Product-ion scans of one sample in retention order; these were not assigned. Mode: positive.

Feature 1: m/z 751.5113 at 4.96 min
162.999 24
177.081 24
199.977 24
283.159 30
316.902 27
329.191 19
337.160 19
359.261 14
376.260 100
377.202 9
377.261 58
378.263 21
380.110 21
397.183 24
398.238 18
472.819 22
640.033 12
643.950 23
644.937 19
660.367 15
683.374 23
689.301 14
692.982 27
711.745 20
711.989 15
712.335 38
715.831 15

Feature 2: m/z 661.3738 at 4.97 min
177.089 26
207.099 41
208.104 6
253.142 3
283.151 81
284.154 9
285.159 2
301.160 4
315.177 100
316.179 15
317.186 2
629.357 7

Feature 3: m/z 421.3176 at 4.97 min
113.090 3
114.047 3
209.127 2
283.149 2
292.199 4
302.185 3
303.193 4
360.256 2
374.107 2
376.262 100
377.264 26
378.266 4
394.272 2
421.316 48

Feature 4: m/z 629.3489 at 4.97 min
99.983 29
177.083 30
202.048 17
207.095 49
243.041 19
253.139 40
283.151 97
297.100 19
301.161 40
315.178 100
316.191 41
317.702 4
323.237 23
376.942 10
387.122 28
398.237 25
403.992 18
404.438 7
440.840 22
492.776 17
533.148 20
546.955 17
567.068 16
573.065 33
586.932 34
589.057 19
613.182 16
617.086 18
621.893 11
626.972 19

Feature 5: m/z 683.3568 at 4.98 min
115.961 25
250.198 38
256.917 21
324.070 31
327.250 24
337.159 100
338.189 26
338.378 10
369.193 30
376.791 20
384.999 6
394.753 22
424.997 23
462.117 16
462.974 9
512.137 16
524.997 27
538.682 15
561.992 16
565.799 7
585.157 13
607.913 22
612.891 15
640.982 15
683.361 88

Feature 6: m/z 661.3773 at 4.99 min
156.992 3
177.086 23
178.084 4
199.134 3
207.099 30
208.099 3
209.097 3
226.071 5
226.109 2
237.108 2
274.141 3
283.022 3
283.151 49
284.152 19
288.086 3
301.158 2
307.057 4
309.190 3
315.178 100
316.180 16
317.175 2
360.209 3
381.198 3
433.247 3
440.056 2
502.974 4
529.517 5
547.146 3
555.329 2
566.113 3
566.904 3
583.021 3
598.307 3
623.030 4
627.339 4
636.317 3

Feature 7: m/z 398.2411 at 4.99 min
155.065 10
176.858 22
193.938 10
231.982 4
296.189 15
296.273 18
308.227 15
311.253 20
316.066 10
334.989 16
339.141 18
366.932 4
379.268 15
379.320 10
392.371 4
398.247 100

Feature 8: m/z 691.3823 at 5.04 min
163.072 5
177.054 4
177.088 43
178.090 4
195.092 5
207.098 52
208.105 12
240.124 4
253.133 8
254.146 8
283.153 100
284.155 15
310.188 8
315.179 67
329.196 5
345.195 49
346.198 7
359.212 6
377.199 5
378.206 5
422.264 6
439.020 5
465.985 5
533.018 4
583.321 5
593.997 5
597.330 9
625.594 7
627.300 8
627.353 9
629.346 7
643.089 4
659.366 12
660.367 5
674.388 11
686.039 6

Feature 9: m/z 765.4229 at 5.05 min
177.087 42
207.100 100
208.104 18
208.975 7
215.090 16
239.125 10
239.240 15
254.149 8
267.128 22
283.153 77
284.155 12
343.162 10
359.209 54
376.172 9
391.198 7
405.927 9
421.200 10
454.914 17
462.270 13
483.149 10
490.154 20
516.900 13
573.178 13
589.130 13
627.403 14
643.981 9
644.106 16
649.169 7
674.368 10
678.208 16
703.374 22
704.259 13
704.382 12
723.928 11
725.142 20
730.935 17

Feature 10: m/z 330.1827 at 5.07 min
90.018 72
100.075 77
102.019 55
144.064 77
145.068 48
158.928 69
193.098 91
197.179 93
238.116 100
260.083 55
267.233 56
268.833 49
275.145 65
312.193 55
312.246 54
313.114 71
328.315 54

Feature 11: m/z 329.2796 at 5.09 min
90.018 6
144.072 13
154.047 16
161.094 11
209.185 15
217.069 13
223.121 19
247.889 7
263.857 4
270.871 6
282.175 9
284.861 12
312.245 31
313.283 13
321.154 11
323.969 8
329.281 100

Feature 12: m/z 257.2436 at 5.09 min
103.075 31
248.190 5
251.115 22
257.245 100

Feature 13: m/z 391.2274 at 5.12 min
101.054 31
123.112 27
141.122 36
177.090 100
189.113 32
207.104 33
233.068 40
257.138 20
283.148 49
297.967 26
302.170 4
320.254 24
329.186 23
331.068 14
331.204 29
332.278 24
342.169 35
376.268 42
378.863 25
389.221 40

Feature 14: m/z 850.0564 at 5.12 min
329.258 12
331.815 3
362.085 20
439.001 6
467.099 13
468.188 5
477.780 5
494.663 8
511.018 16
517.480 14
537.081 11
537.613 4
539.073 9
543.116 4
567.244 8
626.652 2
659.060 8
675.988 18
683.359 9
716.744 8
721.023 3
730.148 11
755.731 4
801.930 8
808.005 100
809.003 26
848.410 7
850.045 23

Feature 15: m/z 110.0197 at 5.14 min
82.996 20
89.510 23
89.643 4
98.511 100
99.517 16
110.020 31

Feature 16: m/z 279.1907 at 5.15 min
163.146 23
188.122 22
203.141 35
223.127 25
238.143 19
251.084 28
279.195 100

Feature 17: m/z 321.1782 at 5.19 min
131.086 13
177.085 14
207.097 17
215.105 12
235.057 14
243.031 9
255.892 16
260.146 21
279.099 100
280.103 47
281.882 7
319.206 18

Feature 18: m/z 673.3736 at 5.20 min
177.086 53
193.118 8
207.101 79
208.107 29
236.162 13
249.047 16
253.139 20
262.934 8
283.151 84
284.149 28
284.697 3
293.127 8
301.171 5
359.203 100
359.310 6
359.375 3
360.202 14
361.203 10
378.215 7
421.109 11
438.187 10
455.169 14
462.775 6
486.945 7
500.197 4
590.362 9
604.867 4
610.157 6
616.903 7
636.111 8
653.398 8
673.370 21

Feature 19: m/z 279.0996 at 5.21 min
120.081 20
145.084 24
159.042 22
216.143 24
245.033 9
268.030 21
277.213 21
279.098 100

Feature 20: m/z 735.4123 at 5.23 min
177.090 45
203.030 5
207.099 100
207.131 7
208.101 33
237.105 7
253.131 9
283.152 89
284.162 12
285.157 5
329.200 50
359.202 96
359.260 10
361.207 6
377.201 8
389.210 8
390.210 6
407.228 9
462.268 5
462.972 8
467.557 6
480.067 5
489.025 8
489.266 6
548.387 6
566.973 9
623.111 8
627.328 9
643.385 6
673.378 49
674.380 13
694.083 7
703.379 53
703.491 5
704.379 31
705.375 7

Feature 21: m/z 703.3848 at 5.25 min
177.089 93
207.073 8
207.097 69
208.095 8
253.136 17
254.143 10
283.152 80
284.150 30
295.006 14
301.166 14
329.187 9
330.194 12
331.179 10
333.961 8
350.777 20
359.203 100
360.196 20
377.216 19
428.871 11
439.032 11
465.171 18
468.152 7
478.830 6
496.685 10
496.951 10
499.251 9
542.218 7
560.915 20
605.195 8
632.972 9
637.754 9
645.019 30
662.366 7
673.367 21
678.987 8
703.381 38

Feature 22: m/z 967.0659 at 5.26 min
83.027 3
271.018 4
293.132 5
313.152 7
335.044 6
412.806 4
413.946 4
414.828 5
509.113 6
556.921 5
573.300 7
593.061 4
642.939 5
643.977 4
658.982 7
665.029 4
667.033 4
677.985 13
727.061 8
743.822 6
769.977 5
789.957 8
821.617 6
854.818 7
871.104 4
874.880 9
875.979 4
879.004 4
909.024 6
920.006 9
922.012 100
922.107 7
923.015 20
923.068 6
924.119 5
929.188 4

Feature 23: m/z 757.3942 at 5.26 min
177.114 11
207.094 9
283.169 2
291.058 7
306.137 5
314.888 3
343.087 5
351.175 2
383.200 6
383.242 8
397.189 6
399.218 6
411.198 8
413.216 6
436.099 8
454.801 5
473.041 3
496.700 2
498.855 8
519.229 8
534.076 6
546.264 6
589.837 6
590.266 11
613.931 11
630.259 4
658.135 7
663.325 3
665.343 5
670.018 10
674.524 5
695.345 8
727.376 10
754.362 7
754.406 7
757.391 100

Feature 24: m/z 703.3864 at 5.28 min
177.092 21
177.886 6
207.099 89
225.114 24
253.140 13
283.114 21
283.153 100
284.147 50
301.201 21
311.186 14
359.217 83
360.202 11
377.216 20
421.123 16
451.915 5
484.113 16
497.051 14
505.024 7
507.195 13
561.574 6
572.174 16
573.555 6
574.650 16
613.669 17
621.675 12
642.884 16
644.003 30
656.971 26
668.270 27
673.366 40
703.379 40

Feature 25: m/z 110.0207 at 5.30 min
81.940 53
87.008 98
96.009 100
110.022 84

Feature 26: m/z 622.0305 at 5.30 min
212.917 3
229.919 4
248.919 3
269.944 5
288.908 3
290.000 3
291.936 3
305.203 3
305.963 3
310.013 4
331.945 4
332.962 2
333.943 2
336.878 5
339.249 2
349.966 3
351.970 5
356.994 2
359.020 2
373.960 3
393.972 3
397.152 2
398.241 3
413.977 3
455.995 3
475.985 3
478.010 3
490.780 3
495.471 4
540.003 11
543.048 3
557.989 3
558.031 3
559.012 3
577.673 2
622.028 100

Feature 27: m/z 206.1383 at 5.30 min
125.986 9
184.958 16
188.128 16
206.136 100

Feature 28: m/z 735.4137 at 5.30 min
157.033 14
177.086 56
207.098 98
208.111 27
230.018 15
253.138 19
264.060 21
267.130 8
283.024 9
283.150 100
284.149 20
310.297 13
359.206 64
360.202 30
373.244 11
377.209 12
392.879 11
405.187 8
413.010 18
427.475 27
429.036 10
472.161 12
557.094 15
579.030 11
593.042 12
671.740 13
673.371 16
673.937 12
677.288 18
697.125 11
698.107 6
700.217 6
703.390 96
703.516 17
704.379 30
705.401 10

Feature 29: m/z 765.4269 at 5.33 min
100.947 5
177.060 9
177.089 36
207.099 42
253.143 8
283.151 100
284.149 9
329.209 4
359.105 8
359.209 37
360.206 13
389.206 19
451.665 6
476.987 5
479.909 4
488.901 7
492.006 4
493.075 8
497.006 7
506.738 5
513.847 4
531.233 7
637.022 4
659.361 4
673.365 5
674.351 5
674.392 9
703.400 6
704.407 7
720.164 5
724.950 5
733.320 4
733.400 34
734.404 37
735.403 6
743.043 5

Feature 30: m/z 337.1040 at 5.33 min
177.153 16
181.086 17
195.141 15
199.968 12
208.141 11
209.104 9
222.056 7
230.042 15
247.013 11
255.155 18
273.095 13
277.206 13
296.196 13
301.216 12
311.086 13
337.105 100

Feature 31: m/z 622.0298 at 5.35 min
208.964 2
209.123 5
223.974 3
227.922 2
243.977 4
247.020 3
247.929 5
257.109 4
275.937 3
289.944 7
290.923 10
292.342 5
299.030 4
323.218 3
327.959 5
331.215 4
331.955 7
334.932 3
337.100 2
338.129 3
371.971 4
393.042 3
405.334 3
413.980 2
415.964 3
423.778 4
435.996 5
477.985 7
515.979 4
539.992 4
558.034 6
583.216 4
605.180 3
619.038 3
619.196 2
622.028 100

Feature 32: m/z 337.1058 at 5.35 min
223.169 12
227.072 7
259.105 9
261.132 8
276.871 10
277.143 8
282.177 9
289.128 10
320.257 9
335.215 8
335.319 6
337.103 100

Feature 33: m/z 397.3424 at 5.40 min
123.114 7
208.059 6
229.113 8
269.946 9
279.084 9
300.145 3
324.245 21
325.253 8
338.053 4
361.307 5
373.148 7
395.207 9
395.236 7
397.344 100

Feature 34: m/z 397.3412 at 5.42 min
120.981 8
123.119 11
127.089 12
152.079 13
156.094 14
163.074 7
227.141 15
228.917 10
235.083 11
245.116 13
246.133 17
297.169 8
305.077 7
308.020 12
319.244 11
324.245 25
325.273 9
356.865 8
357.229 14
371.779 4
373.033 4
373.197 14
397.338 100

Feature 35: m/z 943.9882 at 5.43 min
270.141 14
272.876 23
285.148 41
327.124 12
334.781 9
367.246 26
407.238 22
413.189 10
443.858 16
445.072 21
491.011 20
503.065 20
524.156 16
558.752 12
590.702 14
613.985 21
618.965 7
653.992 14
689.165 10
729.605 5
743.977 13
765.576 20
771.797 10
783.161 10
849.056 15
865.148 16
883.913 23
885.911 16
914.724 13
943.988 100

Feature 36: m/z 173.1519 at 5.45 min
95.084 5
103.078 41
104.081 27
111.076 11
131.928 98
132.012 38
149.940 90
150.015 26
168.023 31
173.152 100

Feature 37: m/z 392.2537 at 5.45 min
157.085 13
195.134 9
207.097 23
221.113 14
251.239 7
278.815 11
283.152 42
292.345 20
299.007 3
307.136 11
308.200 9
309.243 16
318.184 12
329.014 8
332.118 13
340.215 8
357.205 21
368.177 9
374.243 36
376.253 16
390.317 12
392.253 100

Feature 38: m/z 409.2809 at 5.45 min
121.103 30
184.073 24
220.932 22
226.108 28
267.032 18
283.169 16
285.145 25
308.197 65
309.196 19
338.336 5
338.361 4
352.213 21
352.837 14
355.762 8
364.033 30
365.933 17
368.176 16
369.196 14
374.251 8
386.086 26
386.209 23
392.248 100
393.258 35
404.831 11
407.376 17

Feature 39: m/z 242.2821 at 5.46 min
83.020 15
167.110 26
174.127 17
225.172 16
242.283 100

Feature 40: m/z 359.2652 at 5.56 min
88.035 20
107.017 9
113.034 41
114.022 13
131.049 12
155.143 10
169.155 11
177.089 7
233.112 8
256.228 51
259.086 3
269.105 9
279.241 13
282.208 7
283.232 9
299.234 100
299.338 3
300.234 10
312.864 8
316.796 6
317.960 9
320.980 13
340.185 3
357.228 2

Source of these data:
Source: Homo sapiens
MS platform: maXis
Study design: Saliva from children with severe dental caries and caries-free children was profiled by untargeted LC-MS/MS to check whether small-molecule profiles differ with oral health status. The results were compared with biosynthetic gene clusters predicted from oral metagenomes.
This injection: method: C18 reverse phase, ESI positive, maXis; clinical group: healthy, caries free; dentition stage: Mixed; extract: methanol-water (4:1); material: saliva
Project: Children Saliva
Keywords: Saliva Childhood Caries Health
